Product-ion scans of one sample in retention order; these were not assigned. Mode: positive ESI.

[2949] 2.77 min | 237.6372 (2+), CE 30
m/z (Th):
417.2460, 399.2347, 361.1776, 304.1617, 289.2059, 288.2035, 286.1509, 268.1405, 220.1186, 200.1210, 177.1180, 175.1191, 159.0761, 147.1125, 141.0655, 140.5736, 132.1021, 129.1019, 124.0393, 112.0869, 102.0550, 87.0999, 86.0964, 86.0600, 84.0808, 84.0446, 72.0807, 70.0651
I:
17, 11, 6, 17, 5, 32, 16, 17, 15, 5, 6, 14, 16, 6, 16, 7, 8, 25, 8, 10, 17, 7, 100, 17, 17, 12, 17, 26

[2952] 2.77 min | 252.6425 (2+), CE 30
m/z (Th):
418.2467, 417.2455, 399.2374, 304.1616, 288.2032, 286.1507, 271.1765, 269.1239, 235.1184, 220.1192, 189.0874, 175.1189, 171.0768, 156.0768, 154.0501, 136.0756, 129.1024, 126.0549, 120.0806, 112.0865, 110.0713, 102.0551, 86.0965, 84.0809, 70.0651, 70.0287, 69.0699, 60.0444
I:
6, 33, 10, 32, 28, 13, 6, 6, 7, 5, 10, 6, 5, 6, 5, 11, 9, 7, 7, 5, 11, 5, 32, 10, 14, 15, 5, 100

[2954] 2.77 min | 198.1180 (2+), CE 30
m/z (Th):
294.1805, 278.1172, 277.1539, 263.6123, 227.1118, 166.0868, 152.0714, 147.1126, 129.1022, 128.2779, 120.0808, 110.0713, 104.1489, 101.1073, 86.0964, 85.0839, 85.0396, 84.0808, 84.0444, 81.7493, 74.5500, 74.0601, 74.0335, 70.0651, 69.0695, 63.3161, 58.0652, 56.0495
I:
15, 3, 11, 3, 4, 15, 9, 12, 65, 4, 74, 9, 3, 12, 5, 4, 6, 100, 53, 4, 3, 65, 3, 10, 7, 3, 9, 31

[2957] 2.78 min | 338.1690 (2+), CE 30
m/z (Th):
529.2769, 528.2791, 501.2869, 500.2829, 483.2560, 400.2369, 399.2352, 382.2100, 372.2422, 371.2403, 287.1550, 286.1509, 269.1241, 259.0923, 258.1561, 241.1282, 241.0820, 227.1024, 157.1087, 148.0604, 130.0499, 129.1023, 112.0870, 102.0549, 86.0964, 84.0806, 84.0444, 72.0808
I:
5, 21, 11, 45, 7, 10, 52, 4, 9, 69, 9, 63, 13, 10, 9, 12, 28, 6, 9, 77, 67, 6, 10, 100, 31, 5, 96, 5

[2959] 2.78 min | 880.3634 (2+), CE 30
m/z (Th):
1317.5544, 1316.5536, 1253.5581, 1252.5569, 1018.4440, 1017.4421, 953.4451, 903.4167, 902.4161, 838.4160, 787.8298, 787.3316, 775.3586, 774.3558, 755.3341, 710.3579, 672.2475, 659.2817, 658.7802, 626.7821, 557.2216, 444.1720, 415.1458, 300.1191, 258.1084, 240.0980, 188.1031, 171.0765
I:
30, 64, 31, 72, 22, 71, 45, 25, 75, 59, 28, 52, 27, 100, 28, 55, 20, 52, 97, 42, 20, 21, 30, 47, 79, 25, 25, 69

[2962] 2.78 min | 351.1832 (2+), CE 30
m/z (Th):
532.2551, 531.2516, 514.2255, 475.2491, 419.2096, 418.2040, 361.1832, 315.1551, 286.6546, 267.1339, 266.6314, 266.1295, 232.1396, 221.1281, 215.1142, 189.1236, 189.0872, 171.1123, 171.0765, 143.1178, 143.0816, 129.1022, 110.0717, 101.0709, 86.0964, 86.0600, 84.0809, 84.0446
I:
16, 67, 13, 6, 10, 62, 10, 11, 8, 58, 16, 83, 9, 8, 5, 7, 6, 9, 7, 100, 8, 15, 7, 11, 75, 88, 8, 6

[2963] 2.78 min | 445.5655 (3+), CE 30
m/z (Th):
938.4496, 937.4463, 880.4244, 866.4100, 852.4365, 809.3929, 712.3378, 640.3442, 639.3445, 591.8083, 591.3079, 590.8069, 555.7903, 555.2875, 469.2824, 462.2538, 320.1757, 301.1868, 276.1201, 245.1127, 244.1657, 231.0966, 226.1541, 171.0766, 155.0814, 147.1132, 147.0766, 141.1023
I:
12, 26, 12, 10, 18, 11, 15, 11, 29, 19, 72, 100, 18, 47, 11, 12, 13, 38, 13, 16, 40, 14, 11, 10, 56, 12, 11, 12

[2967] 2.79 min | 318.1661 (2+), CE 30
m/z (Th):
247.1533, 229.1182, 205.0819, 201.1233, 187.0715, 183.1127, 172.1159, 171.1128, 159.0763, 157.1335, 156.1021, 148.0606, 144.1209, 143.1178, 141.1027, 136.0756, 129.1018, 120.0811, 110.0715, 90.0550, 88.0394, 87.0993, 86.0964, 84.0807, 84.0446, 72.0810, 70.0651, 70.0288
I:
3, 22, 22, 100, 5, 12, 2, 2, 2, 3, 3, 4, 3, 10, 2, 5, 8, 3, 6, 3, 3, 5, 95, 5, 3, 4, 8, 3

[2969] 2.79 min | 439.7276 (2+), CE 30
m/z (Th):
725.3738, 724.3732, 707.3489, 667.3446, 664.3494, 612.3242, 611.3253, 555.3028, 554.3069, 411.2512, 396.1889, 363.1920, 362.6903, 329.1949, 327.1669, 277.6570, 268.1280, 255.1464, 230.1128, 171.0766, 155.0815, 136.0759, 136.0620, 129.1021, 128.0899, 127.0866, 110.0714, 102.0552
I:
33, 100, 7, 2, 3, 3, 13, 3, 8, 3, 2, 3, 6, 3, 6, 3, 3, 2, 2, 3, 33, 4, 4, 8, 3, 89, 3, 3

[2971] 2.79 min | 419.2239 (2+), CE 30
m/z (Th):
684.3665, 683.3670, 682.3631, 613.3309, 612.3286, 611.3264, 594.3013, 555.3047, 554.3044, 537.2779, 457.2520, 390.7123, 390.2118, 329.1936, 312.1637, 283.1404, 277.6564, 255.1451, 226.1185, 208.1076, 198.1245, 175.1187, 169.0974, 156.0853, 155.0815, 141.1021, 128.0900, 127.0866
I:
5, 32, 94, 5, 25, 83, 6, 10, 37, 5, 8, 6, 7, 14, 7, 9, 9, 9, 21, 11, 6, 6, 7, 6, 80, 12, 6, 100

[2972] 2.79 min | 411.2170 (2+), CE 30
m/z (Th):
668.3551, 667.3527, 650.3271, 607.3240, 555.3069, 554.3050, 497.2829, 480.2571, 400.2304, 396.1878, 383.2086, 382.7061, 339.1651, 334.1802, 329.1933, 312.1660, 268.1295, 249.1454, 171.0763, 155.0815, 128.0905, 127.0866, 86.0599
I:
27, 100, 7, 2, 3, 13, 8, 2, 2, 4, 2, 3, 3, 3, 3, 3, 2, 3, 4, 31, 4, 93, 5

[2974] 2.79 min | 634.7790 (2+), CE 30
m/z (Th):
1009.4324, 992.4108, 801.3362, 709.3254, 692.3036, 621.2648, 543.2135, 542.2194, 524.2086, 468.2219, 452.1949, 451.1932, 431.1875, 423.1996, 414.1616, 380.1566, 357.1405, 340.1620, 301.1141, 283.1041, 261.1265, 260.1241, 242.1132, 226.1185, 171.0764, 169.0976, 147.0764, 143.0817
I:
4, 3, 3, 4, 3, 3, 5, 17, 4, 4, 3, 16, 9, 4, 4, 3, 7, 4, 5, 3, 7, 100, 6, 7, 34, 4, 8, 12

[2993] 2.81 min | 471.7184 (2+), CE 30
m/z (Th):
796.3644, 768.3647, 629.2724, 628.2690, 610.2587, 588.2958, 570.2909, 458.1982, 363.1656, 326.1455, 299.1714, 283.1423, 255.1468, 244.1669, 244.1310, 226.1201, 209.0914, 188.1390, 173.0921, 171.1129, 155.0815, 147.0765, 141.1026, 129.1022, 129.0656, 127.0867, 116.0702, 101.0709
I:
13, 29, 26, 100, 19, 12, 18, 19, 18, 18, 42, 12, 19, 13, 47, 12, 14, 12, 82, 14, 27, 50, 11, 48, 11, 24, 14, 98

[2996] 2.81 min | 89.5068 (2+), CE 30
m/z (Th):
131.9741, 113.9637, 98.5120, 89.5068, 87.5056, 87.0040, 82.9966, 78.5000, 77.9988, 68.9935, 44.0495, 42.0338
I:
7, 51, 7, 7, 5, 87, 10, 5, 100, 7, 14, 17

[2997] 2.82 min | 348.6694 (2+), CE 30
m/z (Th):
439.2339, 436.1837, 422.2035, 355.1641, 325.1506, 297.1566, 285.1555, 283.1402, 268.1292, 226.1186, 201.1234, 174.1315, 173.1284, 171.0762, 155.0815, 148.0606, 147.0765, 130.0502, 129.1025, 127.0866, 115.0865, 102.0549, 101.0709, 90.0549, 86.0964, 86.0601, 84.0807, 84.0444
I:
7, 7, 8, 10, 31, 6, 7, 6, 15, 10, 21, 9, 100, 13, 50, 21, 51, 9, 9, 81, 7, 6, 21, 66, 32, 18, 8, 32

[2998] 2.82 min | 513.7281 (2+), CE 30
m/z (Th):
782.3678, 781.3597, 767.3354, 640.2750, 639.2748, 542.2230, 528.2402, 467.2248, 454.1910, 339.1664, 311.1735, 301.1148, 268.1306, 261.1266, 260.1242, 244.1282, 242.1145, 226.1184, 189.0872, 171.0766, 155.0816, 147.0766, 143.1183, 143.0813, 129.1023, 129.0662, 127.0870, 110.0715
I:
11, 7, 5, 5, 17, 5, 12, 10, 11, 10, 5, 5, 9, 10, 100, 11, 9, 9, 6, 38, 10, 14, 6, 15, 12, 7, 13, 5

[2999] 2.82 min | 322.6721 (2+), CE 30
m/z (Th):
475.2337, 474.2308, 457.2046, 362.1872, 361.1829, 326.1457, 304.1617, 300.1206, 238.1199, 237.6189, 175.1190, 171.1127, 171.0759, 158.0928, 144.1210, 143.1179, 143.0816, 129.1024, 115.0865, 112.0870, 110.0712, 86.0964, 86.0600, 84.0807, 75.0554, 72.0809, 70.0651, 68.0495
I:
12, 60, 12, 6, 39, 4, 8, 5, 11, 59, 23, 10, 10, 4, 5, 100, 6, 8, 4, 4, 4, 59, 62, 9, 7, 7, 19, 5

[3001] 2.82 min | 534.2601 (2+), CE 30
m/z (Th):
913.4373, 843.3979, 842.3986, 785.3800, 688.3298, 652.3394, 601.2945, 595.3163, 544.2718, 467.2252, 449.2162, 411.2363, 376.1832, 354.2129, 319.1616, 283.1403, 255.1448, 245.0759, 226.1186, 212.1030, 208.1083, 198.1232, 191.0660, 186.1238, 169.0972, 155.0815, 129.1023, 127.0866
I:
22, 11, 33, 27, 11, 11, 19, 15, 20, 10, 14, 11, 10, 12, 10, 19, 12, 9, 29, 11, 15, 10, 19, 32, 11, 100, 52, 88

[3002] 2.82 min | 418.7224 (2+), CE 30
m/z (Th):
684.3601, 683.3558, 682.3636, 613.3190, 612.3203, 611.3275, 594.3026, 555.2981, 554.3050, 458.2374, 457.2529, 440.2248, 329.1932, 312.1674, 283.1393, 278.1531, 277.6547, 255.1448, 226.1187, 212.1031, 208.1080, 175.1193, 169.0972, 169.0610, 155.0815, 141.1024, 127.0866, 115.0871
I:
7, 40, 55, 7, 30, 51, 7, 19, 27, 6, 6, 6, 24, 7, 10, 5, 11, 10, 21, 7, 9, 5, 6, 6, 83, 10, 100, 6

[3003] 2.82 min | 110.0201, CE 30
m/z (Th):
110.0199, 90.0084, 88.0042, 87.0040, 82.9966, 78.9989, 77.9987, 68.9934, 42.0338
I:
3, 2, 7, 97, 2, 2, 100, 5, 12

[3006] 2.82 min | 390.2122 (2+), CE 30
m/z (Th):
626.3446, 625.3414, 555.3071, 554.3043, 537.2789, 498.2861, 497.2831, 480.2560, 400.2306, 361.7010, 329.1930, 312.1662, 283.1401, 255.1448, 249.1454, 238.1185, 226.1184, 212.1033, 208.1082, 198.1234, 175.1188, 169.0968, 156.0851, 155.0814, 141.1022, 129.1025, 128.0905, 127.0865
I:
23, 90, 17, 73, 7, 9, 45, 5, 11, 6, 9, 13, 8, 13, 8, 4, 19, 5, 12, 5, 4, 8, 4, 82, 13, 4, 5, 100

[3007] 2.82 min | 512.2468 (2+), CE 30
m/z (Th):
781.3661, 780.3637, 753.3719, 752.3683, 681.3126, 610.2943, 514.2449, 495.2311, 485.2479, 438.1989, 414.1987, 390.6867, 382.1802, 381.6799, 362.1755, 343.1722, 339.1678, 315.1786, 306.1524, 305.6509, 268.1298, 244.1291, 171.0766, 169.0967, 155.0813, 141.1021, 127.0866, 116.0709
I:
30, 100, 10, 29, 4, 15, 10, 12, 5, 4, 15, 8, 4, 10, 6, 25, 5, 10, 5, 16, 8, 36, 7, 15, 7, 9, 7, 4

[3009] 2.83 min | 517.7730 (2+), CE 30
m/z (Th):
809.4123, 792.3782, 791.3787, 764.3881, 763.3824, 734.3589, 707.3676, 706.3620, 639.3455, 567.2678, 566.2674, 517.7722, 469.2738, 396.1953, 368.2021, 332.1646, 320.1767, 308.1348, 301.1870, 268.1392, 244.1654, 226.1546, 226.1190, 155.0814, 147.1127, 129.1022, 127.0864, 115.0866
I:
10, 13, 42, 8, 20, 15, 7, 31, 19, 7, 27, 100, 6, 11, 7, 6, 7, 11, 29, 10, 34, 12, 7, 12, 12, 24, 17, 8

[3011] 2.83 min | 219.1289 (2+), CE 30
m/z (Th):
254.1331, 253.1293, 251.1506, 236.1227, 235.1188, 207.1245, 185.1284, 183.1488, 173.1283, 166.0610, 158.1368, 157.1335, 157.0806, 156.0767, 132.1019, 120.0808, 116.0707, 110.0712, 87.0995, 86.0964, 72.0809, 70.0651, 60.0443
I:
3, 26, 3, 4, 40, 3, 3, 2, 3, 7, 3, 52, 4, 83, 3, 9, 3, 27, 4, 100, 5, 22, 3

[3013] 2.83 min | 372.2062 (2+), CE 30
m/z (Th):
616.3485, 615.3465, 545.3120, 544.3079, 487.2853, 375.2062, 374.2033, 356.1933, 261.1557, 257.1245, 246.1087, 228.0981, 204.1342, 200.1028, 186.1238, 171.0767, 155.0817, 147.1129, 143.1178, 143.0817, 129.1021, 129.0659, 127.0861, 115.0866, 101.0709, 86.0964, 86.0600, 84.0808
I:
3, 9, 3, 10, 3, 14, 100, 7, 11, 5, 5, 6, 14, 4, 4, 4, 10, 4, 3, 5, 9, 43, 3, 5, 56, 29, 6, 6

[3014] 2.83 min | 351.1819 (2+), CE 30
m/z (Th):
532.2541, 531.2516, 514.2234, 474.2328, 419.2082, 418.2042, 361.1824, 315.1547, 297.1444, 267.1337, 266.6310, 266.1294, 237.6182, 236.6057, 232.1399, 221.1280, 215.1133, 189.1234, 189.0874, 171.1123, 171.0765, 144.1212, 143.1178, 143.0816, 129.1021, 86.0964, 86.0600, 84.0809
I:
16, 72, 11, 5, 11, 69, 10, 18, 8, 84, 19, 92, 5, 5, 10, 7, 5, 10, 5, 10, 8, 6, 100, 6, 9, 59, 87, 5

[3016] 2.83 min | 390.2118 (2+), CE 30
m/z (Th):
627.3487, 626.3442, 625.3414, 555.3071, 554.3043, 537.2799, 498.2853, 497.2827, 480.2578, 400.2302, 361.7016, 329.1927, 312.1664, 283.1398, 269.1610, 255.1446, 249.1457, 226.1183, 212.1025, 208.1079, 198.1237, 175.1196, 169.0969, 156.0853, 155.0814, 141.1022, 128.0902, 127.0865
I:
5, 27, 82, 20, 70, 7, 12, 45, 6, 10, 5, 9, 12, 7, 3, 14, 8, 16, 6, 10, 6, 3, 8, 7, 84, 12, 7, 100

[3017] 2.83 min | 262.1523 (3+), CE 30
m/z (Th):
468.2683, 426.2472, 330.1973, 329.1933, 328.7050, 328.2033, 327.2149, 312.1656, 310.6850, 300.1940, 299.6925, 272.1717, 253.1661, 243.6524, 243.1507, 234.6374, 213.6262, 185.1032, 175.1188, 169.0604, 143.1178, 141.0658, 115.0865, 112.0869, 102.0548, 87.0995, 86.0964, 84.0443
I:
13, 5, 5, 35, 15, 46, 6, 6, 5, 6, 24, 10, 6, 10, 45, 9, 7, 20, 24, 6, 26, 8, 6, 23, 7, 5, 89, 100

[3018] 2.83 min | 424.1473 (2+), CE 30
m/z (Th):
568.2075, 474.1959, 457.1756, 439.1499, 428.1955, 421.1379, 352.1136, 345.1553, 328.1232, 310.1026, 282.1094, 276.1341, 270.1157, 259.1086, 242.0824, 241.0818, 199.0707, 198.0872, 186.0904, 171.0761, 165.1023, 147.0763, 130.0498, 129.1022, 129.0661, 120.0807, 102.0548, 101.0709
I:
6, 10, 6, 10, 7, 10, 7, 28, 14, 12, 6, 32, 6, 18, 6, 33, 10, 9, 6, 5, 22, 57, 100, 12, 9, 69, 65, 25

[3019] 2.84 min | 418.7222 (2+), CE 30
m/z (Th):
684.3543, 683.3504, 682.3633, 613.3173, 612.3140, 611.3256, 555.2934, 554.3029, 458.2352, 457.2522, 440.2272, 329.1937, 312.1665, 283.1395, 278.1476, 277.6555, 255.1445, 226.1182, 212.1031, 208.1077, 198.1238, 175.1191, 169.0970, 169.0596, 155.0814, 141.1022, 127.0866, 115.0866
I:
13, 51, 39, 8, 38, 36, 24, 23, 18, 7, 6, 27, 7, 8, 9, 6, 12, 19, 7, 9, 6, 6, 8, 7, 89, 12, 100, 6

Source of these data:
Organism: Lacticaseibacillus casei
MS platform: Thermo Orbitrap Exploris 120
Dose: 1.5 mM
Genotype: wild type
Time: 2 hours
Material: bacterial cells
Medium: MRS
Method: positive ion mode, reversed phase
Treatment: hydrogen peroxide oxidative stress
Data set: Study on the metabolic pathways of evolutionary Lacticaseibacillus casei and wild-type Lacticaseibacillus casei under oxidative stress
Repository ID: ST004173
